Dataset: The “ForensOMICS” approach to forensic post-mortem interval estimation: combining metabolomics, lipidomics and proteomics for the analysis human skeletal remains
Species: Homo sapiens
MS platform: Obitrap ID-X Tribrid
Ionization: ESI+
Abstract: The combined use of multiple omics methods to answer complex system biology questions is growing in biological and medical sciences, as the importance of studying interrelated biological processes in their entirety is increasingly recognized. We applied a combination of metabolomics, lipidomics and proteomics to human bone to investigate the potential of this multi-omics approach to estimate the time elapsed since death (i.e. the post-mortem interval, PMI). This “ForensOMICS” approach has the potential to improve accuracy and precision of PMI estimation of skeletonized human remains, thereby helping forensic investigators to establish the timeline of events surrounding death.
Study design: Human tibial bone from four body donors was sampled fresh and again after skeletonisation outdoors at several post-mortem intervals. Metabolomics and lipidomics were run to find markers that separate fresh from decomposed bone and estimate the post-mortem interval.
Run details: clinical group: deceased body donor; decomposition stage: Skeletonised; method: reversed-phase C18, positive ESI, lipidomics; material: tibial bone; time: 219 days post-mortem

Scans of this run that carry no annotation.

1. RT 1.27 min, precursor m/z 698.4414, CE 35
mz[87.0446]=323
mz[89.0604]=999
mz[133.0870]=764
mz[147.0076]=218
mz[177.1129]=485
mz[216.8425]=210
mz[259.1714]=335
mz[416.4040]=206
mz[505.3091]=198
mz[516.8556]=224

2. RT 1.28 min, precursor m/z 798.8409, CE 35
mz[89.0598]=501
mz[95.1099]=463
mz[116.1275]=556
mz[135.0275]=751
mz[158.9637]=754
mz[162.9633]=690
mz[361.0667]=841
mz[421.7513]=901
mz[510.3661]=798
mz[718.5159]=999

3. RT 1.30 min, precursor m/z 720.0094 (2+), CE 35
mz[124.3975]=144
mz[133.0860]=999
mz[147.3362]=154
mz[147.3457]=290
mz[147.3554]=612
mz[147.3654]=319
mz[147.3751]=181
mz[166.4746]=175
mz[173.4554]=672
mz[173.4652]=632
mz[177.1126]=615
mz[221.1387]=380
mz[355.2347]=184
mz[375.7752]=194
mz[398.3082]=160
mz[740.1339]=190
mz[1248.1350]=321
mz[1393.9392]=436

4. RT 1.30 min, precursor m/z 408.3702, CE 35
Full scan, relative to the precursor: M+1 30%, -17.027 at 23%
mz[89.0598]=963
mz[100.9438]=440
mz[133.0859]=439
mz[137.0702]=447
mz[195.1229]=999
mz[196.1260]=522
mz[293.0373]=512
mz[326.3506]=458
mz[355.7190]=505

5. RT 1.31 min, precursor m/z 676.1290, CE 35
mz[172.2002]=99
mz[173.4565]=999
mz[173.4659]=468
mz[177.1125]=840
mz[190.1203]=161
mz[199.1256]=220
mz[221.1388]=328
mz[236.1567]=115
mz[243.9328]=97
mz[265.1636]=140
mz[381.0435]=158
mz[461.7389]=180
mz[485.7325]=114
mz[525.9745]=192
mz[546.5134]=124
mz[558.0215]=115
mz[568.4910]=109
mz[674.0868]=148

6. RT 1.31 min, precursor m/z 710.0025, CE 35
mz[87.0445]=105
mz[89.0604]=497
mz[133.0870]=343
mz[177.1139]=145
mz[199.1267]=62
mz[221.1401]=106
mz[384.1467]=82
mz[439.2078]=179
mz[440.2115]=273
mz[495.2712]=449
mz[496.2751]=999
mz[497.2752]=96
mz[551.3340]=209
mz[552.3375]=553
mz[607.3959]=108
mz[608.4011]=500
mz[664.4645]=983
mz[665.4667]=119

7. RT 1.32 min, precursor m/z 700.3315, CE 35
mz[84.0157]=85
mz[87.0446]=170
mz[87.8787]=76
mz[89.0604]=999
mz[102.1197]=80
mz[133.0871]=550
mz[167.9140]=94
mz[177.1137]=414
mz[191.0938]=92
mz[221.1408]=232
mz[315.8294]=97
mz[393.2318]=90
mz[412.3550]=82
mz[418.2561]=83

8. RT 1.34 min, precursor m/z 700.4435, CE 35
mz[87.0448]=272
mz[89.0604]=999
mz[121.8602]=97
mz[131.0707]=87
mz[133.0870]=619
mz[155.1008]=96
mz[177.1135]=347
mz[221.1403]=229
mz[259.0165]=85
mz[259.0327]=90
mz[310.6644]=92
mz[435.0177]=88
mz[459.2795]=95

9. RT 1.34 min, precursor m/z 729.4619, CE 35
mz[87.0447]=389
mz[89.0605]=999
mz[106.9643]=159
mz[130.0680]=151
mz[133.0871]=757
mz[156.0067]=157
mz[177.1135]=194
mz[304.8126]=169
mz[314.3728]=151
mz[489.7718]=190
mz[611.9676]=170

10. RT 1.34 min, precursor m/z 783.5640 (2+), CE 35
mz[133.0861]=242
mz[142.0701]=148
mz[147.3384]=221
mz[147.3491]=178
mz[147.3579]=529
mz[147.3681]=210
mz[147.3768]=188
mz[151.6795]=131
mz[173.4579]=999
mz[177.1122]=205
mz[188.7496]=149
mz[221.1383]=179
mz[249.9996]=143
mz[578.3830]=142
mz[875.9678]=154
mz[994.6235]=175
mz[1488.2572]=173
mz[1522.0516]=278

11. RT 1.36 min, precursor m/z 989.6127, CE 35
mz[102.0951]=227
mz[107.1168]=263
mz[115.8755]=255
mz[133.0862]=999
mz[200.0146]=334
mz[211.1513]=358
mz[221.1392]=446
mz[764.3774]=433

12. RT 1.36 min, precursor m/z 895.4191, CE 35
mz[93.9296]=245
mz[98.0210]=240
mz[101.8818]=268
mz[102.0475]=277
mz[105.8607]=317
mz[107.8753]=275
mz[110.8784]=286
mz[133.0863]=999
mz[177.1125]=706
mz[181.9904]=390
mz[246.7254]=467
mz[264.2456]=464
mz[834.1539]=541

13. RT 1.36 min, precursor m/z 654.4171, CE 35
mz[89.0597]=999
mz[102.0675]=286
mz[129.9315]=266
mz[133.0859]=656
mz[177.1124]=319
mz[179.9412]=280
mz[204.1799]=263
mz[529.4648]=278
mz[529.5107]=280

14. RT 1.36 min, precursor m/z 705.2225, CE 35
mz[87.0445]=187
mz[89.0604]=999
mz[102.0680]=155
mz[123.8854]=96
mz[131.0715]=109
mz[133.0871]=834
mz[177.1136]=260
mz[327.3495]=94
mz[448.7842]=89

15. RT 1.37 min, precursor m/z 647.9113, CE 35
mz[89.0597]=999
mz[133.0861]=475
mz[185.0855]=535
mz[340.8373]=446
mz[370.1010]=423

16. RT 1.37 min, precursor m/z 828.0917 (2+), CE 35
mz[147.3356]=132
mz[147.3447]=166
mz[147.3546]=398
mz[147.3649]=223
mz[147.3752]=170
mz[159.8647]=100
mz[164.4603]=114
mz[169.7237]=114
mz[173.4594]=999
mz[187.3281]=115
mz[187.9232]=121
mz[191.4104]=116
mz[201.9956]=112
mz[203.9942]=115
mz[347.3313]=139
mz[666.0966]=161
mz[676.2151]=132
mz[940.3301]=130

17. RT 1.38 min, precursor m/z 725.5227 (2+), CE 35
mz[131.4991]=43
mz[133.0860]=162
mz[139.3360]=37
mz[141.1646]=40
mz[161.5996]=38
mz[161.9258]=42
mz[168.4440]=41
mz[173.4592]=999
mz[221.1384]=59
mz[349.1065]=62
mz[1092.2073]=58

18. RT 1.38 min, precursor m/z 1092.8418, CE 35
mz[106.0949]=468
mz[133.0860]=693
mz[230.0275]=719
mz[253.0459]=745
mz[301.1631]=775
mz[327.7941]=781
mz[437.0773]=861
mz[643.5688]=819
mz[872.6033]=985
mz[1080.7721]=999

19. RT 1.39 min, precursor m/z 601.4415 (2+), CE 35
mz[119.2779]=125
mz[133.0860]=460
mz[173.4560]=999
mz[173.4655]=720
mz[177.1126]=158
mz[206.6118]=147
mz[238.4743]=148
mz[250.5409]=141
mz[251.0695]=157
mz[254.8613]=186
mz[324.5309]=166
mz[414.7022]=158
mz[497.5291]=153
mz[542.0971]=171
mz[623.8674]=147
mz[687.7192]=159
mz[1074.7970]=158
mz[1139.5457]=157

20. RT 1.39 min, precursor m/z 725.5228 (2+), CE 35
mz[133.0863]=149
mz[142.1522]=65
mz[152.9981]=75
mz[171.7620]=69
mz[173.4586]=999
mz[173.4677]=176
mz[174.1937]=82
mz[207.9921]=84
mz[223.6852]=63
mz[237.6322]=94
mz[245.2919]=76
mz[253.4377]=83
mz[313.9614]=94
mz[345.5111]=89
mz[436.0363]=98
mz[943.5876]=100
mz[1053.7794]=93
mz[1111.2374]=94

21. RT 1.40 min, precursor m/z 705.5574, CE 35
mz[87.0445]=307
mz[89.0604]=999
mz[92.8710]=158
mz[113.0606]=144
mz[133.0871]=785
mz[146.0030]=148
mz[177.1125]=148
mz[179.8985]=137
mz[422.6735]=153
mz[434.3815]=181
mz[644.9215]=199

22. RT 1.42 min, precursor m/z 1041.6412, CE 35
mz[109.9746]=567
mz[133.0858]=897
mz[226.9881]=798
mz[229.8515]=769
mz[249.3107]=864
mz[348.1015]=864
mz[826.3182]=983
mz[863.7956]=999

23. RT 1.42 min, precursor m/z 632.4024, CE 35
mz[87.0442]=539
mz[89.0597]=999
mz[133.0865]=542
mz[134.1656]=303
mz[185.0154]=332
mz[513.1586]=409

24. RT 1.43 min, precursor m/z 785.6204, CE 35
mz[89.0598]=999
mz[102.0851]=516
mz[133.0855]=645
mz[147.9037]=637
mz[303.2119]=920
mz[307.7720]=846
mz[368.2371]=797
mz[475.4242]=929

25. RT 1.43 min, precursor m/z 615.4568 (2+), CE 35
mz[126.8935]=116
mz[129.8488]=95
mz[130.0283]=110
mz[133.0858]=189
mz[158.3920]=116
mz[158.8539]=123
mz[173.4550]=744
mz[173.4646]=999
mz[196.2467]=101
mz[202.9781]=113
mz[206.4035]=114
mz[268.3089]=124
mz[273.5935]=141
mz[374.8256]=134
mz[420.7854]=157
mz[495.0525]=162
mz[590.8105]=139
mz[856.0105]=160

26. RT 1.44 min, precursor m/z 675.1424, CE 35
mz[87.0443]=437
mz[89.0598]=999
mz[133.0861]=715
mz[151.0117]=288
mz[164.9205]=325
mz[177.1120]=454
mz[271.9144]=302
mz[297.7554]=306
mz[375.7495]=326
mz[525.2455]=302
mz[584.1890]=296
mz[586.0687]=308

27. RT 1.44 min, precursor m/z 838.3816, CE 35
mz[89.0598]=528
mz[92.9710]=454
mz[114.9302]=577
mz[127.1185]=520
mz[133.0865]=660
mz[140.0219]=531
mz[189.9067]=680
mz[211.0184]=817
mz[213.9545]=763
mz[275.1783]=705
mz[291.8265]=647
mz[433.8365]=745
mz[534.3760]=999
mz[799.6156]=749

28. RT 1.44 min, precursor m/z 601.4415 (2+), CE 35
mz[133.0860]=419
mz[161.1906]=92
mz[173.4589]=999
mz[174.7388]=91
mz[177.1124]=205
mz[221.1387]=106
mz[229.3675]=92
mz[241.2511]=104
mz[242.5533]=87
mz[275.8243]=93
mz[278.5370]=84
mz[301.4936]=88
mz[365.3692]=91
mz[367.8584]=118
mz[425.3347]=94
mz[589.2480]=97
mz[928.9969]=134
mz[1016.7314]=107

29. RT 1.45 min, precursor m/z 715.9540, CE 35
mz[85.0147]=208
mz[89.0604]=999
mz[102.8634]=238
mz[133.0867]=508
mz[163.8235]=213
mz[241.2174]=259
mz[470.8973]=239
mz[503.3112]=291

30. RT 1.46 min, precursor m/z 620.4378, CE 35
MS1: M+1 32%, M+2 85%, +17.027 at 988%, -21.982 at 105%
mz[87.0443]=142
mz[89.0597]=413
mz[121.0651]=153
mz[133.0859]=491
mz[152.1078]=129
mz[177.1125]=150
mz[233.1897]=235
mz[277.2173]=328
mz[378.7903]=134
mz[401.9179]=126
mz[482.3748]=143
mz[506.6063]=136
mz[603.4113]=492
mz[607.0172]=156
mz[620.4418]=999

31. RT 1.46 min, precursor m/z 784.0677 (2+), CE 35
mz[133.0861]=200
mz[147.3377]=217
mz[147.3461]=329
mz[147.3563]=653
mz[147.3661]=411
mz[147.3752]=197
mz[173.4544]=356
mz[173.4637]=999
mz[320.7287]=232
mz[418.6876]=203
mz[544.9780]=237
mz[619.1279]=210
mz[758.7866]=223
mz[946.7197]=198
mz[966.0969]=214
mz[1017.5512]=213
mz[1190.7728]=250
mz[1248.1893]=261

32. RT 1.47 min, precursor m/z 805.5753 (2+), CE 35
mz[167.7627]=158
mz[173.4555]=999
mz[173.4651]=986
mz[173.6908]=141
mz[178.9427]=142
mz[184.0634]=149
mz[185.3009]=142
mz[211.9505]=147
mz[309.1637]=165
mz[310.1074]=172
mz[372.3336]=174
mz[474.2938]=195
mz[618.5690]=182
mz[803.8082]=223
mz[995.4586]=192
mz[1087.4119]=188
mz[1157.0162]=187
mz[1551.1653]=232

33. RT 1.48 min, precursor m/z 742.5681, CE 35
mz[89.0597]=982
mz[95.0692]=436
mz[101.9310]=454
mz[150.9920]=609
mz[161.0137]=701
mz[172.0112]=677
mz[176.8939]=666
mz[186.0156]=689
mz[225.2254]=754
mz[242.8794]=847
mz[273.9992]=770
mz[279.0661]=846
mz[281.0370]=999
mz[461.1234]=865
mz[569.1301]=832

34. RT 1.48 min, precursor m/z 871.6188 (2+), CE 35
mz[141.6374]=63
mz[144.8215]=64
mz[172.8388]=73
mz[173.4535]=205
mz[173.4629]=999
mz[177.0686]=73
mz[184.1285]=73
mz[198.1532]=82
mz[208.3992]=82
mz[281.6553]=91
mz[324.5676]=91
mz[370.3539]=87
mz[536.3854]=97
mz[882.4523]=100
mz[991.4186]=99
mz[1077.0897]=96
mz[1323.3682]=111
mz[1555.5157]=95

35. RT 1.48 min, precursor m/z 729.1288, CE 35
mz[89.0604]=999
mz[95.1220]=196
mz[109.8834]=200
mz[133.0871]=588
mz[177.1133]=348
mz[283.2687]=225
mz[410.4857]=242

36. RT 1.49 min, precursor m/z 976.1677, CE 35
mz[106.9994]=486
mz[112.9914]=525
mz[133.0858]=665
mz[161.8006]=659
mz[217.8051]=783
mz[354.4374]=801
mz[645.7769]=860
mz[718.7203]=999
mz[725.0214]=969

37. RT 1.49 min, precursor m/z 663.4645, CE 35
mz[89.0600]=72
mz[327.0793]=102
mz[381.4250]=45
mz[383.1421]=145
mz[439.2055]=191
mz[495.2675]=304
mz[551.3312]=132
mz[607.3927]=183
mz[622.2058]=46
mz[663.4664]=999

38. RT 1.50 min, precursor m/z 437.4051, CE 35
mz[67.0825]=337
mz[89.0598]=401
mz[118.8475]=315
mz[164.9208]=999
mz[232.8357]=290
mz[241.7312]=341
mz[273.1387]=321
mz[300.8955]=361

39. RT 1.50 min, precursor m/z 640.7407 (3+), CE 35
mz[155.0994]=83
mz[173.4593]=999
mz[177.1126]=401
mz[185.1320]=83
mz[199.1257]=186
mz[208.6482]=88
mz[221.1390]=230
mz[239.3944]=94
mz[243.1520]=131
mz[277.7256]=89
mz[280.8215]=89
mz[314.5946]=87
mz[470.9963]=92
mz[577.7914]=113
mz[591.4608]=113
mz[623.5118]=270
mz[658.7122]=91
mz[696.5995]=106

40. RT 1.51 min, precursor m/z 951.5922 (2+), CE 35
mz[152.4579]=32
mz[156.5460]=34
mz[173.4592]=999
mz[178.5335]=39
mz[183.1220]=49
mz[188.1350]=47
mz[210.1663]=45
mz[211.6823]=44
mz[228.8195]=51
mz[273.9507]=46
mz[356.9523]=51
mz[373.7627]=52
mz[434.4975]=51
mz[461.7725]=50
mz[580.6393]=48
mz[753.0767]=47
mz[877.0298]=49
mz[888.6234]=59

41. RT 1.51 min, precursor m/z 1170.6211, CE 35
mz[123.8302]=595
mz[126.0269]=705
mz[326.0372]=888
mz[432.0662]=896
mz[479.4228]=999

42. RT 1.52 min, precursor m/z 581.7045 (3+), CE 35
mz[151.0972]=76
mz[173.4601]=999
mz[177.1124]=326
mz[177.6143]=103
mz[192.1569]=71
mz[199.1264]=117
mz[221.1385]=194
mz[277.2608]=71
mz[285.3998]=89
mz[287.6377]=81
mz[336.9145]=82
mz[489.2923]=83
mz[622.4205]=84
mz[654.6458]=89
mz[717.3875]=87
mz[742.5255]=84
mz[988.8046]=98
mz[1292.2340]=94

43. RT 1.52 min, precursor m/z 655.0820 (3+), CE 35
mz[173.4556]=999
mz[173.4654]=863
mz[177.1127]=486
mz[194.5284]=141
mz[199.1259]=201
mz[205.6763]=143
mz[221.1389]=231
mz[274.5114]=158
mz[298.2353]=172
mz[302.2752]=176
mz[372.9249]=198
mz[375.6930]=172
mz[436.2432]=190
mz[508.5858]=197
mz[563.2371]=181
mz[806.6539]=177
mz[1079.1848]=187

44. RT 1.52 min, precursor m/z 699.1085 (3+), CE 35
mz[173.4555]=999
mz[173.4653]=877
mz[221.1390]=362
mz[250.1516]=270
mz[250.5543]=290
mz[250.5684]=279
mz[276.2726]=259
mz[318.2446]=310
mz[334.8586]=286
mz[534.9706]=302
mz[553.7814]=369
mz[593.1288]=310

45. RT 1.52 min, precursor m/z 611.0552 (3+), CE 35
mz[173.4580]=999
mz[177.1125]=377
mz[179.7922]=67
mz[199.1258]=91
mz[221.1388]=312
mz[243.1520]=112
mz[262.3477]=84
mz[265.1650]=99
mz[268.0923]=72
mz[268.8240]=78
mz[283.6618]=84
mz[286.1563]=70
mz[313.1554]=72
mz[319.5489]=90
mz[335.3305]=76
mz[353.2199]=111
mz[618.9506]=84
mz[646.9352]=101

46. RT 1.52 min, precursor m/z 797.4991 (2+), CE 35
mz[133.0861]=898
mz[138.8624]=75
mz[151.4044]=67
mz[173.4613]=999
mz[177.1124]=385
mz[199.1262]=90
mz[207.6393]=92
mz[221.1395]=245
mz[281.5721]=74
mz[283.1760]=71
mz[302.4773]=69
mz[345.9541]=70
mz[353.2173]=107
mz[395.5491]=70
mz[397.2425]=78
mz[466.6152]=70
mz[551.3876]=72
mz[797.5029]=201

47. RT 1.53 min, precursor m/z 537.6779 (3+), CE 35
mz[145.1710]=65
mz[173.4574]=999
mz[173.4670]=233
mz[177.1124]=760
mz[182.4226]=72
mz[199.1258]=260
mz[213.7892]=74
mz[221.1389]=365
mz[243.1520]=151
mz[251.6646]=87
mz[265.1654]=108
mz[309.1918]=131
mz[333.5015]=81
mz[356.1189]=87
mz[421.5265]=77
mz[457.2579]=99
mz[486.7210]=83
mz[591.3589]=97

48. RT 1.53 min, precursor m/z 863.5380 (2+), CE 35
mz[173.4554]=978
mz[173.4650]=999
mz[177.1123]=238
mz[199.1257]=291
mz[218.3102]=209
mz[221.1391]=299
mz[270.7773]=197
mz[314.9405]=226
mz[350.1400]=245
mz[400.1813]=231
mz[407.3966]=205
mz[501.7054]=228
mz[607.4025]=208
mz[782.6675]=214
mz[1209.2166]=260
mz[1285.9872]=266
mz[1594.6118]=259
mz[1693.1477]=275

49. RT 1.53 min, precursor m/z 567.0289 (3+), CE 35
mz[147.3384]=148
mz[147.3472]=192
mz[147.3580]=318
mz[147.3671]=146
mz[147.3769]=146
mz[173.4564]=564
mz[173.4656]=180
mz[177.1125]=999
mz[199.1257]=494
mz[221.1389]=502
mz[243.1523]=225
mz[309.1909]=148
mz[362.8651]=164
mz[397.2445]=161
mz[671.0414]=156
mz[767.4652]=201
mz[1007.1284]=141
mz[1162.2728]=146

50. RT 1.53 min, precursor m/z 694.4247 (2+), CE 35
mz[131.0700]=91
mz[133.0860]=805
mz[146.2143]=62
mz[155.0704]=84
mz[173.4602]=999
mz[174.3725]=66
mz[177.1124]=224
mz[195.1233]=130
mz[287.1500]=103
mz[299.1444]=87
mz[327.2012]=90
mz[371.2292]=92
mz[375.2032]=77
mz[386.3787]=71
mz[413.2628]=85
mz[524.9703]=73
mz[590.1031]=77
mz[599.5776]=82

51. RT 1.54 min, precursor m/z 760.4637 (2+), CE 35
mz[133.0860]=734
mz[173.4605]=999
mz[177.1124]=239
mz[221.1391]=87
mz[227.2004]=88
mz[241.2165]=144
mz[269.4663]=70
mz[278.6741]=70
mz[283.1767]=81
mz[303.6121]=75
mz[303.8336]=75
mz[327.2015]=166
mz[415.2573]=106
mz[547.3329]=454
mz[721.6972]=81
mz[743.5166]=195
mz[1302.5803]=95
mz[1500.4348]=103

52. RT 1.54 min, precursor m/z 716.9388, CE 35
mz[87.0448]=214
mz[89.0604]=999
mz[90.0635]=55
mz[95.0499]=52
mz[103.0396]=89
mz[111.0448]=76
mz[133.0871]=677
mz[177.1136]=215
mz[221.1403]=63
mz[239.1507]=59
mz[241.2182]=148
mz[283.1770]=56
mz[371.2320]=75
mz[410.9046]=55
mz[415.2564]=52
mz[459.2867]=80
mz[503.3123]=109
mz[599.1879]=52

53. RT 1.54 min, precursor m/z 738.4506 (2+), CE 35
mz[133.0862]=999
mz[147.3288]=141
mz[147.3375]=162
mz[147.3492]=143
mz[147.3572]=437
mz[147.3681]=214
mz[173.4529]=216
mz[173.4622]=855
mz[177.1126]=305
mz[239.1492]=185
mz[283.1763]=204
mz[371.2299]=271
mz[427.7524]=147
mz[463.2560]=144
mz[507.2836]=192
mz[780.0159]=140
mz[1228.2133]=161
mz[1265.7260]=154

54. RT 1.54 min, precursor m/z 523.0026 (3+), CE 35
mz[133.0861]=999
mz[155.0991]=102
mz[173.4601]=629
mz[177.1125]=588
mz[199.1256]=224
mz[200.8307]=70
mz[221.1388]=312
mz[221.6406]=91
mz[239.1490]=68
mz[243.1521]=94
mz[265.1656]=94
mz[283.1758]=91
mz[309.1912]=85
mz[387.3215]=62
mz[607.0109]=61
mz[642.3547]=64
mz[695.8136]=69
mz[709.9493]=80

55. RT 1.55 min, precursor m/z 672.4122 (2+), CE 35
mz[131.0703]=125
mz[133.0860]=999
mz[134.0894]=72
mz[137.0599]=97
mz[173.4583]=486
mz[175.0967]=75
mz[177.1124]=406
mz[221.1389]=68
mz[239.1490]=136
mz[241.2165]=264
mz[243.1237]=81
mz[283.1761]=161
mz[287.1494]=120
mz[327.2021]=146
mz[371.2303]=71
mz[415.2559]=98
mz[459.2816]=409
mz[655.4634]=136

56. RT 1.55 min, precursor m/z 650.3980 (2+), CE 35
mz[133.0860]=999
mz[147.3485]=102
mz[147.3588]=230
mz[147.3683]=100
mz[155.0706]=104
mz[173.4609]=460
mz[177.1125]=362
mz[195.1232]=159
mz[239.1492]=146
mz[243.1235]=88
mz[283.1756]=177
mz[287.1494]=122
mz[327.2026]=215
mz[331.1760]=148
mz[371.2295]=119
mz[375.2023]=111
mz[415.2545]=99
mz[633.3709]=115

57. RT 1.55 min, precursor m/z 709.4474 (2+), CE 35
mz[131.0704]=92
mz[133.0860]=999
mz[173.4554]=263
mz[173.4653]=247
mz[175.0966]=86
mz[177.1124]=420
mz[199.1254]=182
mz[207.6384]=73
mz[221.1389]=280
mz[283.1755]=94
mz[309.1926]=69
mz[327.2020]=84
mz[353.2181]=69
mz[664.4617]=72
mz[700.9349]=76
mz[709.4423]=88
mz[1093.6796]=77
mz[1181.7325]=71

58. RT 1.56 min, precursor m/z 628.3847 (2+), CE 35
mz[133.0861]=999
mz[155.0704]=83
mz[173.4615]=450
mz[177.1124]=317
mz[195.1232]=84
mz[199.0966]=59
mz[221.1385]=68
mz[239.1496]=138
mz[241.2167]=203
mz[243.1230]=97
mz[283.1757]=114
mz[287.1493]=68
mz[327.2021]=79
mz[331.1761]=71
mz[371.2303]=99
mz[415.2556]=316
mz[611.4800]=61
mz[611.8580]=81

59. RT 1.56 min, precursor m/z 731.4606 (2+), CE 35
mz[131.0705]=101
mz[133.0861]=999
mz[134.0895]=64
mz[147.3416]=78
mz[147.3515]=105
mz[147.3618]=181
mz[173.4542]=108
mz[173.4633]=310
mz[177.1125]=488
mz[221.1386]=157
mz[265.1653]=93
mz[283.1757]=111
mz[301.2750]=88
mz[397.2450]=95
mz[547.3338]=440
mz[715.5218]=399
mz[893.2394]=62
mz[1338.9974]=63

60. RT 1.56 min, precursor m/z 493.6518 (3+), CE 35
mz[133.0860]=999
mz[173.4568]=614
mz[173.4661]=217
mz[175.0969]=104
mz[177.1124]=448
mz[199.1254]=116
mz[221.1390]=310
mz[239.1486]=91
mz[243.1518]=110
mz[265.1655]=117
mz[304.9032]=77
mz[385.6539]=77
mz[397.2454]=97
mz[415.6302]=84
mz[450.6266]=80
mz[639.6688]=84
mz[681.8420]=100
mz[1408.5201]=103

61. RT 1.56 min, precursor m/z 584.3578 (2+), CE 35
mz[133.0860]=999
mz[151.0963]=87
mz[155.0710]=90
mz[173.4588]=761
mz[177.1124]=371
mz[195.1231]=206
mz[239.1495]=141
mz[241.2170]=273
mz[263.1747]=80
mz[283.1758]=197
mz[294.1654]=84
mz[327.2025]=158
mz[331.1767]=117
mz[371.2291]=579
mz[385.2095]=107
mz[567.3295]=87
mz[567.4094]=124
mz[918.0102]=77

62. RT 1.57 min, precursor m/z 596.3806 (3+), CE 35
mz[160.2804]=102
mz[173.4543]=232
mz[173.4633]=999
mz[177.1125]=779
mz[196.2098]=124
mz[199.1252]=236
mz[200.3250]=110
mz[206.8404]=104
mz[221.1390]=491
mz[228.0848]=106
mz[283.1765]=183
mz[334.1595]=111
mz[579.4844]=140
mz[765.3735]=124
mz[894.9945]=136
mz[1606.9854]=141
mz[1748.9973]=136
mz[1768.8715]=151

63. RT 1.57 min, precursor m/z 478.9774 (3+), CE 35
mz[124.0807]=78
mz[133.0860]=999
mz[147.3407]=83
mz[147.3506]=103
mz[147.3600]=208
mz[147.3706]=99
mz[155.0990]=87
mz[173.4628]=408
mz[177.1122]=390
mz[199.1259]=69
mz[221.1388]=296
mz[243.1520]=96
mz[265.1649]=93
mz[283.1762]=98
mz[295.4200]=70
mz[365.0319]=69
mz[679.4177]=111
mz[1018.2658]=69

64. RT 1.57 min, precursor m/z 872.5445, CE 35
mz[111.8699]=405
mz[118.8844]=413
mz[133.0862]=999
mz[145.9663]=543
mz[146.9852]=530
mz[202.8930]=522
mz[509.3039]=574
mz[535.6821]=759
mz[620.2462]=699
mz[650.6369]=576
mz[740.2391]=713

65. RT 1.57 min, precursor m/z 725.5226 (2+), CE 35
mz[133.0861]=305
mz[141.7037]=63
mz[173.4613]=999
mz[177.1125]=182
mz[221.1387]=105
mz[310.8744]=70
mz[330.9812]=87
mz[365.0259]=70
mz[974.4146]=84
mz[1066.6698]=79
mz[1370.0266]=96

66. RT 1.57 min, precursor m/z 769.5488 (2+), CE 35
mz[133.0861]=644
mz[154.4299]=104
mz[173.4612]=999
mz[177.1125]=332
mz[177.6129]=108
mz[180.9394]=101
mz[221.1385]=202
mz[261.8727]=105
mz[264.7150]=114
mz[265.3260]=104
mz[270.1060]=121
mz[297.7684]=104
mz[322.1842]=95
mz[328.7917]=104
mz[341.3430]=153
mz[562.2028]=131
mz[769.5450]=158
mz[904.0452]=115

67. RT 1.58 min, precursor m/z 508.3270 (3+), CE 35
mz[133.0859]=723
mz[141.9868]=62
mz[145.0328]=61
mz[148.0198]=67
mz[155.0993]=103
mz[173.4593]=999
mz[177.1123]=367
mz[221.1386]=205
mz[263.0378]=99
mz[371.5997]=88
mz[379.8416]=89
mz[436.8603]=76
mz[459.3576]=82
mz[491.4321]=176
mz[795.4357]=96
mz[918.4462]=92

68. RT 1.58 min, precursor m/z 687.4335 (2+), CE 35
mz[125.0883]=77
mz[127.4123]=95
mz[127.8852]=83
mz[133.0860]=808
mz[138.7426]=89
mz[138.9247]=92
mz[173.4542]=434
mz[173.4639]=999
mz[177.1124]=339
mz[221.1386]=300
mz[290.4106]=126
mz[503.3043]=144
mz[795.6368]=132
mz[972.4569]=134
mz[1062.2133]=142
mz[1072.1963]=125
mz[1273.0325]=126

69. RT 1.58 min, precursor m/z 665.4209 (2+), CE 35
mz[131.0697]=141
mz[133.0860]=999
mz[147.3407]=166
mz[147.3505]=264
mz[147.3613]=412
mz[147.3703]=224
mz[173.4564]=687
mz[173.4660]=337
mz[174.9381]=139
mz[177.1125]=558
mz[190.1476]=143
mz[221.1386]=290
mz[239.7425]=146
mz[369.5401]=144
mz[638.1728]=172
mz[758.4567]=159
mz[1144.0822]=169
mz[1291.3868]=142

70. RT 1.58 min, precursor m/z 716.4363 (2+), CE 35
mz[133.0860]=858
mz[173.4609]=999
mz[177.1124]=248
mz[222.5262]=79
mz[237.9018]=82
mz[239.1495]=84
mz[241.2170]=172
mz[283.1755]=148
mz[327.2010]=121
mz[342.0213]=91
mz[371.2292]=106
mz[391.7423]=74
mz[446.1782]=75
mz[503.3082]=360
mz[517.2871]=109
mz[530.5208]=72
mz[748.2006]=91
mz[1238.8447]=83

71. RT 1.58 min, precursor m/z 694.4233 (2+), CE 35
mz[133.0860]=789
mz[135.1672]=118
mz[163.6714]=117
mz[169.6897]=129
mz[173.4544]=381
mz[173.4636]=999
mz[177.1124]=394
mz[189.3164]=116
mz[221.1383]=151
mz[327.2025]=221
mz[331.1761]=130
mz[333.6226]=130
mz[371.2285]=192
mz[401.2256]=140
mz[459.2797]=163
mz[463.2531]=143
mz[694.4168]=168
mz[871.7676]=124

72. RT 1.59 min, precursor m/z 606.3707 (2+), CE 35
mz[133.0861]=905
mz[155.0703]=107
mz[173.4600]=999
mz[177.1125]=288
mz[193.8092]=90
mz[217.9856]=99
mz[221.1389]=100
mz[229.5672]=103
mz[239.1495]=132
mz[243.1235]=115
mz[283.1752]=215
mz[287.1492]=156
mz[331.1759]=185
mz[419.2287]=129
mz[528.0518]=127
mz[608.2172]=134
mz[740.6096]=111
mz[804.6447]=100

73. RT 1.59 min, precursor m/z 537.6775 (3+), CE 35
mz[147.3293]=160
mz[147.3389]=170
mz[147.3498]=205
mz[147.3603]=381
mz[147.3689]=209
mz[147.3787]=160
mz[173.4599]=999
mz[177.1124]=762
mz[193.5216]=138
mz[199.1254]=255
mz[217.1292]=132
mz[221.1390]=176
mz[222.1491]=119
mz[229.6535]=179
mz[301.5507]=130
mz[402.6328]=149
mz[959.8998]=133
mz[1329.2568]=168

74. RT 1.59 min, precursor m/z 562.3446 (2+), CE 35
mz[111.0442]=136
mz[133.0860]=999
mz[137.0601]=79
mz[151.0962]=95
mz[173.4540]=103
mz[173.4626]=685
mz[175.0968]=98
mz[177.1125]=360
mz[195.1227]=148
mz[199.0968]=113
mz[239.1494]=159
mz[283.1761]=136
mz[287.1502]=123
mz[327.2021]=87
mz[331.1769]=88
mz[371.2292]=186
mz[378.9718]=84
mz[883.7354]=87
